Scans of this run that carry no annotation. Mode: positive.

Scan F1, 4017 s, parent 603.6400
(585.8125,100.0) / (584.7894,10.4) / (567.8455,8.4)
(561.7736,7.8) / (547.7089,11.8) / (545.7659,7.9)
(543.7428,5.2) / (529.6765,33.0) / (321.3861,43.0)
(266.3311,5.7) / (247.3070,28.5) / (163.1624,7.8)
(149.1557,10.7) / (135.1231,10.2)

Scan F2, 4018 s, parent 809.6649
(792.9623,10.0) / (792.0200,100.0) / (791.0536,32.4)
(774.1320,5.6) / (753.9091,56.4) / (753.0934,6.7)
(751.9128,13.5) / (750.8947,18.6) / (750.0334,7.7)
(736.1044,5.4) / (710.8293,45.0) / (709.8719,10.5)
(697.8021,5.7) / (678.9811,18.6)

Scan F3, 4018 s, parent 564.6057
(547.6910,26.5) / (546.7786,100.0) / (545.7919,49.0)
(534.7457,11.7) / (522.7233,11.2) / (521.7415,16.0)
(506.7200,16.1) / (505.7333,16.1)

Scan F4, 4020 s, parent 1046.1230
(934.6621,3.4) / (933.6523,5.1) / (879.7297,3.5)
(677.8566,3.4) / (550.5898,23.7) / (524.5726,8.7)
(522.5584,6.8) / (496.5427,18.8) / (487.3644,100.0)
(485.3521,8.5) / (459.3329,34.4) / (443.3081,3.6)
(431.3018,9.5) / (318.3185,3.1)

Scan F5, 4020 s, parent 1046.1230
(1029.3425,7.0) / (1028.2358,27.7) / (988.2069,7.3)
(986.1814,7.5) / (604.9344,8.7) / (550.8104,50.5)
(524.8347,16.4) / (522.8055,15.2) / (496.8437,29.9)
(488.3211,12.9) / (487.5412,100.0) / (485.5517,9.7)
(459.4891,45.4) / (443.5359,8.8)

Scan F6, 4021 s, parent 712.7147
(695.8003,14.1) / (694.8881,55.0) / (693.9207,42.8)
(677.9182,5.7) / (677.0208,6.6) / (656.7687,62.3)
(655.7675,100.0) / (654.8857,36.4) / (653.8665,19.8)
(629.8658,6.4) / (611.8381,8.9) / (581.8623,30.6)
(580.8529,28.3) / (557.7372,6.2)

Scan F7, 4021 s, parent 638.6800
(621.8155,32.1) / (620.8672,100.0) / (619.8787,8.0)
(606.7226,5.3) / (604.9880,4.0) / (603.9381,13.4)
(602.9245,13.6) / (585.8538,4.9) / (583.7423,12.2)
(582.9739,6.7) / (577.9487,5.9) / (566.8370,5.5)
(563.8771,5.1) / (559.7877,4.4)

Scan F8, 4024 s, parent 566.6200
(549.8323,15.0) / (548.8138,100.0) / (547.7928,20.4)
(536.7662,26.5) / (301.0511,43.8)

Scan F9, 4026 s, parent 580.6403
(563.7652,36.2) / (562.8130,100.0) / (561.8138,14.9)
(534.8525,6.1) / (519.7482,16.5) / (481.6689,6.5)

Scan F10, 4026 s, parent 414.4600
(414.4570,100.0) / (370.4304,1.6) / (369.4266,3.8)
(302.3318,30.4) / (301.3286,95.4) / (300.3253,32.4)
(286.3371,10.0) / (285.3337,32.4) / (284.3249,30.8)
(283.3185,70.1) / (282.3149,25.8) / (269.3042,1.6)
(114.1276,1.3) / (100.1119,1.1)

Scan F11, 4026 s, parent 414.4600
(397.3377,32.3) / (396.3597,46.2) / (356.4117,40.6)
(312.6589,40.9) / (156.1949,100.0)

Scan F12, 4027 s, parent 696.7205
(696.7256,6.5) / (679.7143,5.2) / (678.7114,6.5)
(496.5080,4.2) / (483.4957,6.3) / (482.4919,12.9)
(469.4798,42.3) / (468.4767,100.0) / (436.4874,3.7)
(423.4747,5.3) / (422.4708,13.4) / (353.3961,6.8)
(352.3927,23.5) / (156.1380,6.7)

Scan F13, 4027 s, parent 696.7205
(679.9124,71.1) / (678.9685,100.0) / (662.9673,5.0)
(650.9325,4.3) / (641.7636,6.2) / (636.8936,4.2)
(580.8379,4.8) / (566.7986,5.7) / (496.6750,4.6)
(483.6790,5.5) / (469.6549,36.8) / (468.6529,98.5)
(450.6689,5.1) / (436.6589,5.5)

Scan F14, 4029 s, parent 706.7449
(706.7419,52.4) / (688.6758,4.4) / (687.6757,2.0)
(398.3984,4.1) / (370.3695,1.6) / (356.3882,3.1)
(185.0768,1.8) / (184.0728,100.0) / (123.1165,1.9)
(121.1010,1.6) / (111.1166,1.7) / (109.1008,2.6)
(97.1010,2.8) / (95.0853,3.3)

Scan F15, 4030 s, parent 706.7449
(689.9156,31.1) / (688.9324,100.0) / (687.9319,58.0)
(674.7758,3.6) / (672.9176,4.0) / (671.9132,3.7)
(670.9697,6.0) / (661.8684,4.0) / (661.0372,3.4)
(649.9288,5.5) / (648.9042,29.3) / (647.8820,3.4)
(646.9329,5.2) / (184.1587,21.8)

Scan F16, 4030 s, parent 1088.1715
(564.6061,3.8) / (550.5907,100.0) / (538.5907,94.4)
(532.5800,6.6) / (524.5743,4.0) / (520.5803,5.4)
(501.3814,1.2) / (324.3611,1.1) / (300.3253,2.2)
(296.3305,19.6) / (294.3147,8.6) / (286.3103,1.2)
(282.3150,9.2)

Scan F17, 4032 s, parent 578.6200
(561.7712,25.2) / (560.8024,100.0) / (559.8071,35.1)
(545.7880,4.2) / (543.7969,8.1) / (542.8394,6.5)
(535.6911,6.4) / (522.7331,8.8) / (521.7186,10.1)
(520.7855,7.6) / (519.6975,7.0) / (494.7150,4.5)
(480.6885,43.0) / (479.7228,4.2)

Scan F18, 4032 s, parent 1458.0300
(1440.4407,57.2) / (1439.5934,35.0) / (1404.3557,45.0)
(1398.4912,34.8) / (1373.2479,29.7) / (1303.7579,25.8)
(1244.7635,25.0) / (882.9647,25.9) / (881.7035,22.3)
(880.7931,38.1) / (879.8945,50.0) / (854.8214,48.7)
(852.9382,100.0) / (851.8525,24.1)

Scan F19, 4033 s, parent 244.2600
(208.2632,100.0) / (195.1735,17.9) / (188.0833,28.0)
(187.1015,16.4) / (186.2332,41.1) / (172.1942,75.4)
(152.0337,36.2) / (149.1001,25.3) / (147.1696,17.9)
(143.9567,57.9) / (143.0125,23.4) / (142.1556,36.6)
(131.0354,20.2) / (70.0104,13.6)

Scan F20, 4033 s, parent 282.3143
(254.1762,30.1) / (240.2962,26.2) / (239.3022,76.1)
(212.1590,54.7) / (199.2267,100.0) / (195.1862,13.6)
(184.0970,24.8) / (183.2323,21.9) / (181.0570,14.7)
(179.0706,12.9) / (169.1371,30.4) / (139.1273,24.4)
(114.1244,17.7) / (109.0116,24.9)

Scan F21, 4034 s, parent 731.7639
(714.9484,17.6) / (713.9452,100.0) / (712.9763,25.0)
(699.9922,4.3) / (695.9689,14.0) / (687.0214,5.6)
(685.9618,11.0) / (675.7977,14.8) / (673.9006,5.1)
(672.8688,5.8) / (671.9031,7.3) / (393.4456,9.4)
(392.4695,6.1) / (184.1346,12.0)

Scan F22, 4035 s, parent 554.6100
(554.6136,100.0) / (536.6038,6.8) / (535.6002,19.6)
(301.3289,4.8) / (300.3256,3.9) / (298.3374,5.5)
(297.3342,41.8) / (296.3308,30.7) / (283.3190,1.5)

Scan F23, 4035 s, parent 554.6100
(536.0023,100.0) / (298.1590,2.1)

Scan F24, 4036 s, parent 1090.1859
(761.8638,3.8) / (651.6844,3.7) / (569.9750,3.5)
(552.6065,100.0) / (538.5909,94.0) / (487.3644,11.2)
(473.1545,3.9) / (296.3302,28.3) / (282.3164,10.4)
(256.8372,3.9) / (229.1323,4.2) / (202.9158,4.0)
(182.9436,3.8) / (119.9267,3.8)

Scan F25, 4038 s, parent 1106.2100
(680.7192,1.7) / (639.2478,1.1) / (554.6129,51.0)
(553.6096,100.0) / (552.6063,51.9) / (535.5975,1.1)
(297.3329,2.0) / (296.3303,3.9) / (106.9143,1.1)

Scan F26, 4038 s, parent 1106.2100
(555.5228,2.9) / (554.7609,49.1) / (553.8242,100.0)
(552.8715,51.5)

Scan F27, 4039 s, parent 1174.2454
(1158.2645,4.6) / (1138.5205,4.5) / (762.9800,4.2)
(697.7956,5.7) / (622.7118,21.0) / (622.6351,42.7)
(617.5120,4.8) / (552.6057,100.0) / (432.4287,4.4)
(361.1891,4.3) / (323.3296,72.1) / (309.8342,4.3)
(296.3240,5.8) / (267.2672,97.0)

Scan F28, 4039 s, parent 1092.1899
(554.6135,48.6) / (553.6102,100.0) / (552.6069,49.8)
(540.5977,43.9) / (539.5944,96.6) / (538.5911,51.4)
(535.5997,4.9) / (521.5844,5.6) / (300.3258,3.2)
(298.3371,3.2) / (297.3340,20.0) / (296.3307,26.8)
(283.3186,7.0) / (282.3151,9.4)

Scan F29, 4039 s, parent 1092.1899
(554.7612,26.9) / (553.7893,100.0) / (552.8420,74.9)
(541.3660,1.0) / (540.7478,22.0) / (539.7845,93.6)
(538.8226,72.9)

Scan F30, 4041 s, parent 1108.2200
(1027.8398,1.3) / (1023.3069,1.3) / (592.8444,1.3)
(556.6184,13.0) / (555.6160,64.9) / (554.6127,100.0)
(553.6098,65.0) / (552.6066,17.2) / (366.8475,1.5)
(298.3365,3.0) / (297.3340,3.6) / (296.3304,4.4)
(251.9849,1.5) / (106.9086,1.5)

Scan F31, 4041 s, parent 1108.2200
(556.7612,17.7) / (555.7874,64.8) / (554.8008,100.0)
(553.8315,64.2) / (552.8430,17.1)

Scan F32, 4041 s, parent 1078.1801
(554.6134,51.3) / (553.6100,100.0) / (552.6068,51.1)
(540.5968,1.1) / (539.5944,2.6) / (538.5939,1.0)
(535.5996,1.5) / (526.5824,44.5) / (525.5792,97.0)
(524.5754,52.4) / (507.5641,1.6) / (297.3340,3.8)
(296.3307,4.9) / (268.2994,1.9)

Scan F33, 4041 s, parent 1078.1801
(1060.2949,1.2) / (554.7969,33.1) / (553.8105,100.0)
(552.8419,68.3) / (539.7781,1.9) / (538.8115,1.3)
(526.7582,26.7) / (525.7753,88.9) / (524.7830,63.1)

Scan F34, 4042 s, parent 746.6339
(730.0177,1.3) / (728.9991,9.6) / (728.0165,4.6)
(686.6776,1.4) / (605.7885,13.9) / (553.8260,2.9)
(552.8466,100.0) / (184.1707,7.1)

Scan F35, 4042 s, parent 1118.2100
(1086.1904,7.5) / (1046.3691,1.4) / (580.8446,3.0)
(567.8143,2.5) / (566.8215,70.9) / (565.7934,29.4)
(564.8171,13.1) / (557.6823,1.8) / (556.6829,1.4)
(554.8004,14.8) / (553.8006,30.7) / (552.7975,100.0)
(539.0054,1.4) / (515.4480,1.4)

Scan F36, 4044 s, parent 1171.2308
(1153.4899,51.0) / (1139.3333,100.0) / (1111.4408,25.6)
(619.7704,26.5) / (618.8756,47.7) / (617.9189,33.5)
(610.7009,18.6) / (585.6154,17.8) / (584.6278,47.1)
(583.6699,50.7) / (568.5320,24.0) / (566.5751,28.6)
(553.7022,19.3) / (552.8106,27.8)

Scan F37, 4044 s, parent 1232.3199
(787.4387,3.4) / (742.7699,3.5) / (680.7261,100.0)
(678.6979,3.1) / (662.7167,9.0) / (552.6052,72.6)
(368.3879,6.8) / (353.3467,3.1) / (352.3929,7.6)
(325.3168,3.0) / (296.3300,16.6) / (238.1234,3.4)
(228.0688,3.1) / (205.7817,3.0)

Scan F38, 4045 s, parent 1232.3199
(681.6116,4.6) / (680.9232,100.0) / (679.9445,18.6)
(678.9729,8.3) / (648.8890,1.0) / (552.7982,17.5)

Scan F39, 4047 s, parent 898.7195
(881.9810,6.2) / (881.0835,26.4) / (880.0898,23.1)
(863.0879,3.0) / (839.0112,4.7) / (838.1327,4.4)
(765.0737,3.2) / (713.9457,14.6) / (642.8555,6.1)
(641.7933,3.3) / (634.6426,6.6) / (616.7358,9.9)
(615.6187,5.3) / (184.1034,100.0)

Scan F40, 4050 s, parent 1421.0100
(1294.3099,60.5) / (1237.4924,73.8) / (1138.3959,57.0)
(1134.2909,41.1) / (1099.0774,50.7) / (1063.0784,92.8)
(860.9523,46.9) / (848.8916,41.2) / (847.8098,100.0)
(835.1400,47.1) / (831.1053,57.2) / (807.0228,44.0)
(612.7844,56.5) / (507.5323,65.1)

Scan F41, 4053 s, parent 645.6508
(645.6422,85.3) / (183.1376,20.0) / (165.1632,22.8)
(151.1477,35.1) / (137.1320,69.5) / (137.0959,16.2)
(125.1323,14.8) / (123.1165,100.0) / (121.1007,14.1)
(113.0593,21.6) / (111.1166,46.3) / (109.1009,92.0)
(97.1010,54.7) / (95.0854,63.8)

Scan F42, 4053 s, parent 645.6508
(627.8346,100.0) / (609.8000,14.0) / (599.8633,4.4)
(589.8168,7.1) / (587.8487,5.8) / (575.8261,5.5)
(561.7787,11.8) / (547.7330,8.1) / (533.6046,6.5)
(519.6556,11.4) / (505.7489,13.3) / (379.4618,6.6)
(323.3829,4.9) / (309.3615,4.4)

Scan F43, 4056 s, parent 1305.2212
(1287.4827,89.8) / (1273.6143,25.0) / (1231.2390,20.5)
(983.2405,16.5) / (771.0441,17.5) / (754.0289,91.3)
(752.9786,44.8) / (752.0521,22.3) / (744.7427,29.2)
(718.7104,16.7) / (702.7705,31.1) / (701.8774,20.2)
(552.8228,100.0) / (534.7341,16.4)

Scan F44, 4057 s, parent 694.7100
(677.8874,56.2) / (676.9524,100.0) / (675.9309,27.4)
(660.0037,29.9) / (659.0111,11.7) / (639.7980,13.1)
(638.7222,21.8) / (637.7817,17.0) / (631.8492,83.2)
(606.8976,11.4) / (397.4420,12.8) / (369.3907,15.5)
(313.2771,12.6) / (299.3443,11.8)

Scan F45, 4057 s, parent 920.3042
(737.6372,17.2) / (300.0613,18.3) / (299.0604,45.6)
(295.1030,26.3) / (281.0506,19.8) / (240.0957,14.7)
(239.0941,57.3) / (226.0429,20.0) / (225.0422,89.0)
(222.0838,32.3) / (221.0836,100.0) / (167.0551,22.5)
(149.0446,64.8) / (146.9809,29.4)

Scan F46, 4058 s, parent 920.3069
(369.1201,10.3) / (359.0275,4.4) / (355.0689,14.6)
(313.1130,5.9) / (299.0609,50.6) / (295.1021,29.8)
(285.0089,4.6) / (281.0503,29.2) / (239.0941,64.4)
(227.0212,5.7) / (225.0423,94.4) / (221.0836,100.0)
(167.0550,24.8) / (149.0444,54.7)

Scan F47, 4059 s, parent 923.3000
(906.2910,5.7) / (553.8291,100.0) / (552.8221,64.2)
(372.2376,4.8) / (371.3297,10.6) / (370.3351,11.8)
(369.2748,7.2) / (297.2213,4.9) / (296.2385,6.9)
(295.2565,8.6) / (282.1625,3.4) / (223.1863,3.5)
(222.1727,5.5) / (221.1753,8.7)

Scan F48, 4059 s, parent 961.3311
(946.3818,24.3) / (945.1650,100.0) / (944.2450,63.6)
(928.1953,12.6) / (927.1134,52.4) / (926.3120,15.2)
(911.1246,49.4) / (909.1995,8.3) / (906.0393,8.2)
(904.0781,12.3) / (902.2494,15.4) / (898.9744,9.3)
(662.7244,10.5) / (552.8193,15.5)

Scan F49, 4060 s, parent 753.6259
(735.9668,1.6) / (698.6295,5.0) / (697.8193,100.0)
(697.1121,14.5) / (696.0201,1.3) / (641.7576,10.7)

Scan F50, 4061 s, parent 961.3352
(945.1539,48.9) / (944.0997,95.8) / (943.1837,53.4)
(927.1659,20.1) / (926.1044,100.0) / (925.1522,11.1)
(910.0314,47.6) / (908.1272,14.6) / (902.1383,10.6)
(887.2335,12.2) / (659.7973,17.7) / (643.7399,7.2)
(605.8316,7.9) / (577.7963,6.9)

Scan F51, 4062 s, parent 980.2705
(415.0347,36.4) / (360.0278,41.1) / (359.0274,95.4)
(356.0692,45.3) / (355.0687,66.4) / (341.0166,39.0)
(300.0615,36.7) / (299.0610,100.0) / (285.0088,33.8)
(281.0504,50.6) / (239.0942,41.7) / (225.0423,64.9)
(221.0836,69.6) / (149.0444,73.9)

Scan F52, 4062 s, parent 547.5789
(547.5858,100.0) / (489.8608,43.6) / (424.8925,43.2)
(393.9542,46.2) / (267.2746,34.7) / (231.0596,40.6)
(220.1759,39.1) / (197.2069,38.5) / (113.9623,38.3)
(106.9098,44.8)

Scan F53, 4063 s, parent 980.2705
(415.0359,14.6) / (400.9838,11.6) / (359.0278,86.1)
(355.0691,33.9) / (344.9756,33.1) / (341.0172,35.7)
(299.0611,100.0) / (285.0090,58.6) / (281.0504,54.2)
(239.0943,39.9) / (225.0424,73.6) / (221.0838,64.9)
(167.0551,32.6) / (149.0446,97.2)

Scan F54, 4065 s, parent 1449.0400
(1221.3158,32.1) / (1101.9551,52.3) / (900.8718,58.8)
(897.6823,59.3) / (875.8042,46.7) / (874.8341,39.3)
(874.0494,100.0) / (872.7167,86.9) / (855.8787,34.3)
(853.9181,41.9) / (850.9327,53.5) / (846.8276,35.6)
(600.4535,33.0) / (576.7838,33.1)

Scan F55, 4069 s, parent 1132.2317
(1115.3011,6.0) / (581.8414,99.6) / (580.8260,100.0)
(574.6200,6.1) / (572.6378,8.0) / (554.7791,3.5)
(553.7926,67.9) / (552.7877,69.6) / (546.5755,5.7)
(545.6614,5.1) / (530.6302,5.7) / (529.6483,5.4)
(528.6054,8.1) / (527.5303,5.3)

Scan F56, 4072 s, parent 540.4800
(540.4758,100.0) / (521.5837,2.7) / (297.3337,2.4)
(296.3302,1.8) / (283.3181,2.4) / (282.3149,2.0)
(232.1688,21.3)

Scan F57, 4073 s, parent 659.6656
(642.7826,6.0) / (641.9147,100.0) / (640.9131,10.0)
(623.8605,12.5) / (603.7927,9.2) / (601.8064,9.1)
(589.9063,5.8) / (585.8132,5.1) / (575.8005,5.9)
(561.7717,5.5) / (533.7141,5.9) / (505.6741,4.9)
(491.7603,7.6) / (267.3367,4.9)

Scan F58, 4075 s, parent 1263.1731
(1246.2571,46.9) / (1245.2329,100.0) / (1233.4022,29.9)
(1231.3892,46.8) / (1035.4307,25.6) / (951.0750,25.0)
(712.0323,28.8) / (711.0273,57.5) / (710.1394,47.8)
(704.8240,34.6) / (702.7830,21.7) / (606.9309,26.1)
(603.7114,33.7) / (552.9215,34.4)

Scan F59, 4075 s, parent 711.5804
(711.5873,2.3) / (655.5204,22.6) / (599.4579,100.0)
(580.6385,2.0) / (543.3954,14.9)

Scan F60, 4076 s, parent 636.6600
(619.7513,24.6) / (618.8564,100.0) / (617.9011,8.0)
(608.8079,3.0) / (606.9334,3.6) / (601.8516,10.3)
(592.8546,2.8) / (590.8138,53.4) / (583.8514,2.8)
(580.8482,6.3) / (578.8191,12.1) / (576.8343,4.0)
(523.7287,16.7) / (522.7482,5.9)

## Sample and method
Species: Homo sapiens
Instrument: LTQ Orbitrap Velos
Study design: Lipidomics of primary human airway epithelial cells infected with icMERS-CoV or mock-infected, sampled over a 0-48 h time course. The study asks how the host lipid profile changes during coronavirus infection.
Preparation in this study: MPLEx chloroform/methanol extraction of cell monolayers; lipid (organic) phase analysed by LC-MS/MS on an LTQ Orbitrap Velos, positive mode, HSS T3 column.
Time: 0 h
Method: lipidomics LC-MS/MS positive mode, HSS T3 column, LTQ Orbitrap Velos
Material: primary human airway epithelial cells
Treatment: mock infection
Dataset: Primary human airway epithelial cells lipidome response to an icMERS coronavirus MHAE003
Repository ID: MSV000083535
